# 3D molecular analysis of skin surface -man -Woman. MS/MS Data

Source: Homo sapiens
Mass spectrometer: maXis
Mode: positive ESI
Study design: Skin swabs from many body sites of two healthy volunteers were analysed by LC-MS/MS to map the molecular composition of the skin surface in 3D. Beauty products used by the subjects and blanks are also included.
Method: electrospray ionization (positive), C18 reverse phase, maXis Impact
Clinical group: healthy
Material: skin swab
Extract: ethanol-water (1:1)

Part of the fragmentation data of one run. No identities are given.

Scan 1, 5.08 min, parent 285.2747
m/z       相対強度
===================
115.0183  53
117.0894  73
124.0508  100
135.0086  71
138.0338  82
145.1206  55
146.1221  82
167.1493  73
200.1678  96
200.9626  65
201.1770  16
240.2454  82
270.2926  75
283.1498  69

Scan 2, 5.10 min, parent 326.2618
m/z       相対強度
===================
131.0856  37
155.1164  54
156.9909  47
160.1284  52
175.1547  33
175.2284  45
187.1421  45
193.1186  50
267.1476  26
267.2614  48
267.9224  23
268.7928  40
284.2560  37
285.2783  100
286.2727  48
293.2136  35
315.1320  34
324.1944  33

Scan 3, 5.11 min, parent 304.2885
m/z       相対強度
===================
107.0693  37
172.1049  26
192.9887  36
212.9398  35
227.0749  27
234.9782  34
239.2747  24
240.2608  26
244.1228  35
251.1313  36
256.2632  24
257.9737  29
264.1214  27
268.2600  38
269.2629  27
285.1830  28
286.2777  78
304.2854  100

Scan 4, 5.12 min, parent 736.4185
m/z       相対強度
===================
177.0588  74
179.0771  85
230.8537  63
255.0223  74
269.1257  71
279.1056  84
311.1842  63
338.8618  65
391.2122  74
394.8894  76
437.1933  66
437.9885  63
523.3429  81
531.0928  81
604.9703  66
625.1511  65
684.8232  61
724.8415  100

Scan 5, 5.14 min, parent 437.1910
m/z       相対強度
===================
130.9353  25
172.8760  25
224.9861  32
282.9623  40
337.2079  32
339.2172  29
349.1598  34
372.6731  32
372.8037  24
375.2824  26
376.9807  25
401.2303  40
412.1828  32
417.2690  38
422.1902  29
435.1567  30
435.2871  34
437.1946  100

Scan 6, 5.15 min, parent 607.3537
m/z       相対強度
===================
97.0656   65
165.0895  65
195.0816  58
240.9183  65
247.8747  97
269.0702  77
304.0915  63
333.1818  90
344.9371  84
362.0882  100
400.1826  65
401.2343  69
454.8703  71
467.8649  56
519.9158  58
545.3311  68
555.4485  61
605.3514  79

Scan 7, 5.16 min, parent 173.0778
m/z       相対強度
===================
130.1675  21
133.0113  22
133.9286  22
150.0132  17
158.0100  18
173.0788  100

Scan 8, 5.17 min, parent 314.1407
m/z       相対強度
===================
92.1015   57
160.9101  51
195.0734  46
208.9454  28
224.9951  47
227.0566  66
234.2010  60
254.2487  100
255.2544  62
269.0312  74
269.2793  56
277.2834  41
279.1955  63
295.2954  66
299.2697  46
301.0280  60
302.1685  43
306.1913  63

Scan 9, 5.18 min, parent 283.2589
m/z       相対強度
===================
100.0748  100
105.0710  76
107.0879  70
126.0985  86
151.0073  58
169.1829  76
177.1172  84
193.2017  72
195.1818  72
201.1799  72
213.1520  58
219.0202  62
221.0394  64
240.0481  84
240.9369  82
263.1747  60
268.1929  90
268.2679  86

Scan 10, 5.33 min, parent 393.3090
m/z       相対強度
===================
75.9221   6
115.0354  6
144.0653  7
251.1724  5
269.2793  5
276.7799  5
290.2450  12
291.2376  6
307.7603  5
312.1856  5
320.1224  5
324.0870  5
335.3033  7
354.2131  6
363.0622  7
363.1835  5
365.7100  5
393.3087  100

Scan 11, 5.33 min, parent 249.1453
m/z       相対強度
===================
98.9253   59
134.9647  56
167.1570  90
178.0533  73
190.0144  76
205.1399  92
207.1055  68
214.1468  71
236.0930  100
246.7481  36

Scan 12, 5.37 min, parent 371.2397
m/z       相対強度
===================
87.9233   5
88.0166   4
130.0123  4
183.9730  4
218.8905  4
220.0167  5
225.1143  4
232.0222  4
248.9850  4
256.1516  4
268.2632  100
269.2671  25
270.2715  9
304.9943  4
310.2322  9
315.0683  5
329.1906  4
371.2395  48

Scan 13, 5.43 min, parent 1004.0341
m/z       相対強度
===================
522.9835  29
582.0823  24
660.0738  26
727.4480  29
785.3899  29
809.1191  27
834.9661  30
859.4041  36
878.5226  27
878.6288  26
879.5729  33
887.4996  27
908.7194  28
916.3303  22
943.9855  100
944.9741  39
970.4638  33
991.2435  30

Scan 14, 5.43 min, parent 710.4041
m/z       相対強度
===================
139.0739  60
163.1138  65
168.9267  75
177.0562  68
199.1695  70
203.0982  81
223.0916  81
366.2943  68
393.2302  70
438.2010  100
523.3203  70
559.8568  68
589.3598  89
626.4755  63
646.2954  77
650.1919  61
665.9154  72
683.8862  75

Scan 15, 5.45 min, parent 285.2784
m/z       相対強度
===================
97.1029   36
129.0883  10
131.1655  44
133.0918  36
139.0481  40
224.0826  51
224.9026  34
240.2670  29
270.2795  18
285.2826  100

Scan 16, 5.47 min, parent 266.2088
m/z       相対強度
===================
124.9924  13
177.0191  13
203.0188  12
203.0897  15
224.9891  15
227.9600  19
229.1876  10
246.0889  11
263.7400  2
266.2087  100

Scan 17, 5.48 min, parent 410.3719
m/z       相対強度
===================
96.0857   33
135.1173  34
163.1494  29
196.1644  29
251.1219  37
261.0032  36
295.2311  30
323.2420  26
338.3491  28
350.3769  41
351.2044  34
355.2664  30
367.3788  39
376.3241  30
378.6634  28
388.9600  36
408.7033  36
410.3695  100

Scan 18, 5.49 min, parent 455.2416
m/z       相対強度
===================
97.0656   30
111.0807  36
156.9412  29
179.0000  35
209.1210  28
337.8260  37
356.0622  34
393.2186  26
397.3374  30
411.4641  33
415.2797  27
421.3199  36
425.9567  37
435.3231  35
439.2850  28
453.2040  39
453.2422  27
455.2356  100

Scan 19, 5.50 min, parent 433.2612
m/z       相対強度
===================
135.0711  49
149.0620  50
159.0650  41
202.9877  47
205.9787  43
207.0397  53
229.0974  57
237.1464  100
238.1556  57
241.9296  44
256.9775  74
268.9692  51
287.9083  49
354.7116  49
375.0128  43
405.0986  67
431.2345  47
433.2660  44

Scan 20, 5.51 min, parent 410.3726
m/z       相対強度
===================
134.9995  21
154.9530  24
210.1150  19
273.1039  18
290.1210  18
299.0356  29
303.1415  17
309.1620  25
323.2386  21
339.2137  31
341.2437  17
347.3551  22
350.9324  22
352.1824  18
393.3490  23
407.2564  24
408.1887  21
410.3779  100

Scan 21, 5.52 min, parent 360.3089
m/z       相対強度
===================
113.8709  41
123.9401  36
191.8514  36
202.1437  34
245.9048  32
255.2290  100
269.9950  45
276.9423  45
290.0532  40
292.0257  39
295.1937  41
302.8470  33
310.6790  42
318.2346  49
327.2296  36
331.1617  35
345.3218  36
360.3073  90

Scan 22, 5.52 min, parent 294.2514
m/z       相対強度
===================
102.0896  13
142.1287  23
158.0951  18
160.1339  100
200.9203  18
227.9601  25
234.0884  13
235.1340  11
239.0563  17
239.1301  11

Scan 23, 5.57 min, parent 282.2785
m/z       相対強度
===================
103.0752  56
111.0177  66
154.9678  68
157.0408  17
162.1367  68
164.1729  8
189.0199  80
197.1049  55
211.2328  66
219.0084  72
233.1940  79
237.8884  73
240.2299  69
252.2669  100
264.2671  38
265.0117  56

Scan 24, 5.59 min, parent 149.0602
m/z       相対強度
===================
98.0938   16
104.0555  22
105.0302  26
107.0406  26
107.0756  34
130.0851  29
132.0126  26
141.1380  22
142.1227  40
147.0917  80
149.0598  100

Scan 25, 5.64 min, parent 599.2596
m/z       相対強度
===================
207.1657  29
278.1391  22
284.9679  22
311.1229  28
312.1339  31
313.1166  25
314.3202  20
327.1071  22
337.0984  31
337.2775  24
419.3003  20
485.1545  19
509.1812  29
555.2987  26
584.3606  19
597.3502  34
597.4365  23
599.2674  100

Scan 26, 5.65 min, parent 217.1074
m/z       相対強度
===================
108.0353  15
128.9888  15
163.0325  20
174.9941  14
211.0941  14
217.1088  100

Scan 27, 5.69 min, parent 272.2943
m/z       相対強度
===================
93.0685   29
118.9942  32
152.9921  28
164.9233  40
165.1995  21
176.9688  27
179.1090  21
192.8725  30
237.9190  35
272.2920  100

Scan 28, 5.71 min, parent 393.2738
m/z       相対強度
===================
122.1036  73
127.1119  73
149.0256  96
195.0346  84
213.0010  78
225.2550  84
252.9039  65
262.0719  78
268.2680  100
270.1063  69
279.1491  73
282.9860  80
305.2310  63
311.1353  88
319.2153  92
327.9032  71
333.1966  90
391.2086  94

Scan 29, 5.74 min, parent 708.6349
m/z       相対強度
===================
135.0065  24
200.0160  19
344.7010  20
365.3134  100
366.3223  26
391.2285  20
417.2696  22
428.1326  26
436.9651  21
449.2096  23
490.2178  23
511.1145  23
543.1544  23
546.3222  37
596.3382  30
648.9196  23
697.3067  27
706.3008  23

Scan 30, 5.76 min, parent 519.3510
m/z       相対強度
===================
125.0013  39
137.0955  38
144.8881  36
205.1568  35
246.0170  37
247.0263  31
322.1838  36
367.9817  43
410.1570  34
417.9442  36
447.1741  37
464.0717  46
494.7971  46
503.2438  36
504.1773  41
517.3124  50
517.4050  41
519.3512  100

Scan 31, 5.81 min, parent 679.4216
m/z       相対強度
===================
165.1254  53
191.8155  55
227.2065  67
272.9427  60
288.2021  60
304.9667  49
309.0185  57
388.8463  53
477.0267  69
507.2789  59
542.3144  63
565.2000  65
597.3586  59
616.2367  60
664.2886  64
675.3123  67
677.4533  57
679.4156  100

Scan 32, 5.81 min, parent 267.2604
m/z       相対強度
===================
96.0624   63
132.9699  74
142.9614  76
158.1879  87
199.0909  46
205.0286  87
240.1498  81
241.0512  85
247.2078  61
251.0526  85
265.1802  100
265.2094  67

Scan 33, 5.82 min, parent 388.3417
m/z       相対強度
===================
109.1010  4
128.1718  8
138.8744  8
163.2052  9
178.0187  8
234.9049  9
261.0802  7
269.2475  32
296.3023  7
307.1216  4
313.2976  7
325.1841  6
364.3980  8
381.2623  4
385.2050  7
386.2799  6
386.3855  6
388.3423  100

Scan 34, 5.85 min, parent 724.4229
m/z       相対強度
===================
133.0869  77
145.1037  61
258.8789  69
328.2019  62
338.2098  82
351.9991  93
382.9896  67
467.1805  62
620.4178  79
645.9409  84
647.3579  74
684.3856  59
711.4976  67
721.1597  100
721.4306  93
721.9074  66
722.4161  62
722.4857  75

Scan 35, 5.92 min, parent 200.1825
m/z       相対強度
===================
98.9868   15
117.9352  18
122.0861  16
128.0887  13
130.1215  7
134.9973  12
142.1181  15
158.9656  13
160.9860  15
169.0667  11
183.0971  19
198.0815  13
198.1263  16
198.1459  14
200.1848  100

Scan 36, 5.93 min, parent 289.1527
m/z       相対強度
===================
129.9377  7
151.8572  8
161.0971  6
179.9680  8
213.0331  15
214.1703  11
233.0907  40
234.0977  9
250.2211  12
250.9741  12
269.1947  12
269.2241  5
273.1404  6
273.2130  13
274.2202  9
287.0751  17
287.1934  7
289.1532  100

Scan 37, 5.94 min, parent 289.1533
m/z       相対強度
===================
78.1105   20
133.9770  17
146.1221  21
168.9734  8
180.0746  20
193.1243  14
196.1004  13
233.0898  39
234.0945  13
234.9021  21
249.1486  20
250.9801  27
255.8589  14
270.1520  26
273.2158  16
287.1895  24
289.1524  100

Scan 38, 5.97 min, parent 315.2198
m/z       相対強度
===================
228.9738  49
243.0963  68
246.0608  70
257.1210  62
257.1912  70
259.0232  77
273.2716  38
279.2087  70
293.1183  62
298.3120  83
313.2057  70
313.2693  68
313.3300  100
313.6642  15

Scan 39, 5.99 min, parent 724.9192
m/z       相対強度
===================
203.1860  25
227.1963  47
251.2384  26
321.2269  26
333.9994  35
396.3538  26
419.2061  25
421.3398  24
454.2505  25
491.0103  29
514.0557  31
582.9320  27
639.0150  29
709.2910  23
714.4414  26
721.4268  32
722.4016  25
724.9230  100

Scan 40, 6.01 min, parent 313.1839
m/z       相対強度
===================
91.0520   63
92.8689   60
92.9744   72
95.0894   77
195.0707  65
249.7548  60
259.2183  68
260.8647  75
267.2320  75
272.2556  57
277.1538  80
278.0756  58
289.0909  73
293.2133  83
295.1748  100
296.1822  63
311.1734  63
313.1794  55

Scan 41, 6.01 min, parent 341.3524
m/z       相対強度
===================
100.9545  18
210.9607  23
215.0357  18
232.9992  18
253.0364  21
257.0952  15
271.0912  25
281.1772  24
282.0455  20
282.2828  16
296.3055  21
297.2998  15
299.1728  18
301.0863  18
325.2484  24
326.3404  21
339.2609  23
341.3514  100

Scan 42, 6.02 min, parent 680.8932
m/z       相対強度
===================
219.1260  50
225.1739  46
275.2322  51
295.2240  44
355.1549  66
365.2416  35
371.1644  44
373.2646  38
394.9404  34
526.7305  41
541.2949  49
618.1295  35
647.8893  39
663.3289  56
677.4018  41
677.8772  45
677.9135  39
680.8965  100

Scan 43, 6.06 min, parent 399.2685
m/z       相対強度
===================
95.0817   16
131.0833  17
149.1323  22
174.2234  18
210.1493  20
219.2616  19
268.3165  22
270.9798  19
279.1187  20
281.9954  26
296.2975  40
297.2971  18
298.2992  29
357.1416  19
357.1716  19
360.1567  21
397.2734  17
399.2700  100

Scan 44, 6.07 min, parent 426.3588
m/z       相対強度
===================
201.1599  17
225.9032  13
239.8135  17
254.9458  13
272.3378  13
293.2270  15
298.1789  14
307.2679  20
322.3129  100
323.3117  16
324.3303  13
331.3061  17
354.1229  15
355.1573  15
357.1486  16
382.2031  15
423.2741  13
426.3608  54

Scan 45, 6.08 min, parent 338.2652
m/z       相対強度
===================
112.9212  64
134.9968  79
202.8625  72
206.1553  85
248.7210  60
249.0350  100
257.2514  72
270.9731  62
273.3139  89
296.3019  85
304.1083  51
304.8897  58
312.0444  89

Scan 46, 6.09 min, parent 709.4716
m/z       相対強度
===================
109.0988  12
133.1051  14
144.0817  15
146.0929  12
151.0094  13
273.1396  16
318.9120  16
348.1782  14
394.2603  13
411.3220  17
437.2010  14
467.9804  12
539.3008  13
561.2740  13
573.7568  15
592.1062  13
671.2092  15
709.4667  100

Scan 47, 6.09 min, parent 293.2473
m/z       相対強度
===================
107.0692  20
123.9575  16
140.1106  24
149.0277  30
158.1223  19
160.0501  20
160.1341  100
161.1382  22
210.1088  21
211.1804  22
228.1189  25
232.1796  27
233.0842  19
238.1336  25
273.2082  18
291.1959  5
291.2672  9

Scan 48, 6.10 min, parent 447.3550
m/z       相対強度
===================
108.0433  25
126.0535  16
128.0162  21
263.9820  22
277.1404  22
322.3226  35
332.7201  19
353.0112  18
364.6559  16
365.1045  15
367.2180  21
377.9815  19
390.1967  16
410.1725  17
426.1283  16
444.1610  15
445.3134  100
447.3545  57

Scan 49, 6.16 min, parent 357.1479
m/z       相対強度
===================
137.0256  12
185.0436  14
191.0995  9
198.8017  14
232.0739  18
240.9986  15
286.0808  20
296.3068  14
298.3098  13
299.1575  13
319.1368  17
338.2027  15
338.3455  35
341.2986  11
355.1725  13
355.2851  14
355.3843  24
357.1440  100

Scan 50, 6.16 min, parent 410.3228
m/z       相対強度
===================
133.1076  36
135.0109  18
222.9786  34
224.9711  24
251.1629  21
295.2585  24
295.7939  4
308.2877  21
310.3107  22
321.2057  25
323.9544  19
350.3061  41
364.9644  20
369.8470  26
376.3279  27
385.3867  4
395.2454  37
410.3224  100

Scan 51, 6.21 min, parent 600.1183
m/z       相対強度
===================
133.0901  46
221.1844  34
312.0274  28
320.1901  39
355.9982  29
358.2359  34
386.6713  33
399.1841  32
414.0476  30
440.1028  40
531.2122  42
569.6846  40
576.6980  36
580.3311  48
591.9232  34
594.5941  44
598.3046  34
600.1163  100

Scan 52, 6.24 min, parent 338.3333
m/z       相対強度
===================
105.0323  100
122.1014  20
245.0443  52
249.0796  29
265.1447  66
270.0900  80
281.1244  57
295.2382  80
295.8883  29
296.2889  82
299.1425  54
303.3114  80
308.0539  52

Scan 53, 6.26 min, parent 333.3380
m/z       相対強度
===================
91.9699   14
104.0617  18
115.0526  14
119.0858  30
133.8205  18
136.1117  17
184.9085  14
188.0036  15
212.2321  14
240.2620  15
282.0294  12
300.2071  17
313.3192  14
313.3509  20
314.2746  17
331.1764  14
331.3322  12
333.3374  100

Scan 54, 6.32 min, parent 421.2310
m/z       相対強度
===================
197.8826  11
245.2375  17
277.9434  13
304.1369  19
309.1936  12
311.3565  11
322.1483  11
337.2082  13
338.3384  13
341.2659  11
342.2703  12
365.1384  18
377.2090  21
402.9147  12
405.2149  11
419.1782  12
419.2822  14
421.2326  100

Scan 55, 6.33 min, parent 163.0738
m/z       相対強度
===================
105.0316  51
131.0562  11
138.8652  14
145.0776  28
146.0837  25
146.1015  26
150.0429  33
161.1080  45
163.0759  100

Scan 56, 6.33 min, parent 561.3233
m/z       相対強度
===================
142.9377  28
175.0837  32
295.1938  35
365.1320  28
428.2230  34
451.2701  30
496.2905  25
508.7145  26
521.9739  44
523.2933  27
529.3382  31
534.1522  29
549.5410  37
558.3138  34
558.8445  28
558.9911  31
559.3658  29
561.3197  100

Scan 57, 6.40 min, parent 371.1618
m/z       相対強度
===================
107.0860  12
175.8035  17
201.0475  16
213.1260  16
283.2649  78
283.3210  14
284.2737  21
293.0846  13
310.3148  14
328.2118  17
329.1924  17
331.2308  16
333.1678  13
339.1297  14
354.3447  17
369.3022  13
369.3510  34
371.1617  100

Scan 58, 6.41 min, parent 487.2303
m/z       相対強度
===================
222.9849  7
243.1196  9
279.0492  7
298.0487  8
311.2124  7
361.1989  7
383.1628  7
401.1667  7
401.2026  7
406.1783  10
424.1806  7
424.6925  7
452.2004  7
484.3082  7
484.3876  7
485.3069  12
485.4350  7
487.2277  100

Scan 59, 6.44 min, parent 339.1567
m/z       相対強度
===================
89.0446   17
163.1470  16
165.1227  15
184.1674  10
222.1086  11
257.2357  10
274.0220  11
279.1587  11
295.1660  15
295.2583  11
299.1661  11
301.1452  12
321.1664  19
324.1692  13
324.3197  12
337.0908  11
337.2809  9
339.1586  100

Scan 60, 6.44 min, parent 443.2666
m/z       相対強度
===================
151.0927  16
177.1091  16
180.0317  20
195.1231  48
203.1747  19
227.1973  20
231.0955  15
258.1718  15
258.2581  17
286.2355  14
363.3079  100
364.3138  84
373.1456  17
401.1244  15
403.1458  15
419.1898  17
440.3780  14
441.2102  18

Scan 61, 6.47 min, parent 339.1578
m/z       相対強度
===================
135.0040  15
135.8934  17
142.9399  17
149.0036  23
177.1091  23
221.1133  17
230.9020  16
244.9911  20
246.2480  17
257.0985  25
270.9833  15
281.1273  12
301.1419  18
321.2021  17
336.7986  22
337.1055  15
337.2188  13
339.1576  100

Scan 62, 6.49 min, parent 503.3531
m/z       相対強度
===================
185.1003  11
228.1372  12
228.1944  9
265.1411  11
271.1584  12
301.2108  10
311.2999  18
313.2623  9
317.2623  10
363.3047  9
411.9645  9
426.7576  13
445.1574  9
500.2924  11
500.8045  16
500.9514  9
501.3212  11
503.3518  100

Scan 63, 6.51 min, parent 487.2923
m/z       相対強度
===================
144.0725  24
182.0939  38
186.0901  23
195.1179  23
239.1487  45
301.2733  24
307.2265  23
323.2171  23
323.2457  22
333.8398  22
388.9523  26
394.0003  21
407.3358  100
408.3398  48
467.8049  23
484.3264  24
485.2878  95
485.7897  63

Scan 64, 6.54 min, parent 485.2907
m/z       相対強度
===================
145.0151  15
155.1561  13
177.1224  14
239.1516  14
304.9007  13
346.2542  20
353.6890  12
406.1486  12
407.3369  22
413.2178  13
425.1888  21
428.0827  13
444.3380  12
445.2173  12
482.8094  29
483.2669  17
483.3254  16
485.2889  100

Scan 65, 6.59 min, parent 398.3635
m/z       相対強度
===================
94.0774   26
127.9895  27
133.0894  24
156.0972  26
173.0986  23
243.0329  19
283.2639  20
298.8740  18
309.2792  18
310.2794  19
321.6520  24
321.7056  17
329.9678  18
358.1307  17
359.6803  24
364.0642  19
378.1837  24
398.3649  100

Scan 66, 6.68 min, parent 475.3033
m/z       相対強度
===================
135.0052  13
231.0898  15
254.1429  12
270.9868  13
298.1656  13
321.2131  16
339.1625  12
408.1566  16
432.2435  14
445.2280  13
455.9579  19
458.5495  20
471.9593  14
472.2490  17
472.2906  18
473.3173  16
473.3509  26
475.3035  100

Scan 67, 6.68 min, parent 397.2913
m/z       相対強度
===================
128.1494  55
165.0922  67
183.1024  65
271.1551  100
273.0580  61
287.9759  50
300.3035  62
302.8506  65
314.9945  60
329.2054  49
338.9170  60
353.2177  76
357.2236  50
391.1928  86
395.1793  59
395.3477  61
395.3961  69
397.2951  55

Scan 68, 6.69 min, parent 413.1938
m/z       相対強度
===================
132.1072  15
150.1136  16
191.2042  14
236.0198  15
252.1824  13
267.1609  21
276.0125  20
283.2716  17
297.2832  15
311.2918  27
323.8006  15
343.2097  21
345.1665  14
345.2479  14
410.2581  14
410.9073  25
411.3660  22
413.1947  100

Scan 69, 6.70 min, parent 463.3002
m/z       相対強度
===================
113.1267  6
156.0748  8
172.0712  6
183.1132  6
188.1019  7
248.1320  6
263.1233  6
265.1513  6
272.1972  6
299.1632  6
329.1911  6
397.7424  6
416.2661  5
424.2952  5
441.9421  10
460.7471  12
461.3005  12
463.3032  100

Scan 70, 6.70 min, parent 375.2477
m/z       相対強度
===================
143.9962  11
158.9948  16
168.0022  16
191.9646  13
255.2388  11
275.1437  6
308.9593  13
312.2949  13
312.3195  12
315.1996  12
324.9872  7
328.2313  10
337.8445  9
343.3058  11
358.0668  13
372.3509  11
373.3497  21
375.2511  100

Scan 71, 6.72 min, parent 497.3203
m/z       相対強度
===================
108.0870  17
181.1230  13
221.1371  16
271.1696  28
276.1524  14
297.2759  12
334.2144  14
338.8620  15
385.2444  11
406.2610  13
476.9443  14
481.3484  15
486.3168  12
486.8173  13
494.8682  22
495.3154  13
495.3623  13
497.3180  100

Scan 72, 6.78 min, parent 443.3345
m/z       相対強度
===================
102.0654  27
133.1007  25
210.1120  25
212.9133  23
296.3229  24
309.2781  66
309.9987  27
310.2791  29
328.2273  20
339.3418  25
351.2080  32
379.1243  21
409.2747  29
440.4074  21
441.2508  39
441.3179  78
441.7700  36
443.3330  100

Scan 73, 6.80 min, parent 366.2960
m/z       相対強度
===================
95.0856   21
163.0553  20
235.9432  18
271.0587  24
280.9606  14
283.1297  17
314.2671  19
319.8482  19
322.3123  17
323.2169  11
324.3485  11
333.2799  22
339.9873  7
342.9919  17
364.1664  24
364.2537  12
366.2968  100

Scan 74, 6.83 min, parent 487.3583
m/z       相対強度
===================
133.0893  22
134.0921  19
144.0796  23
167.9813  24
185.9841  19
188.1017  21
204.9801  22
210.1207  28
264.0083  18
279.2021  23
293.1830  20
453.2738  23
453.3139  20
464.2474  20
467.8047  19
485.2288  19
485.3474  22
487.3589  100
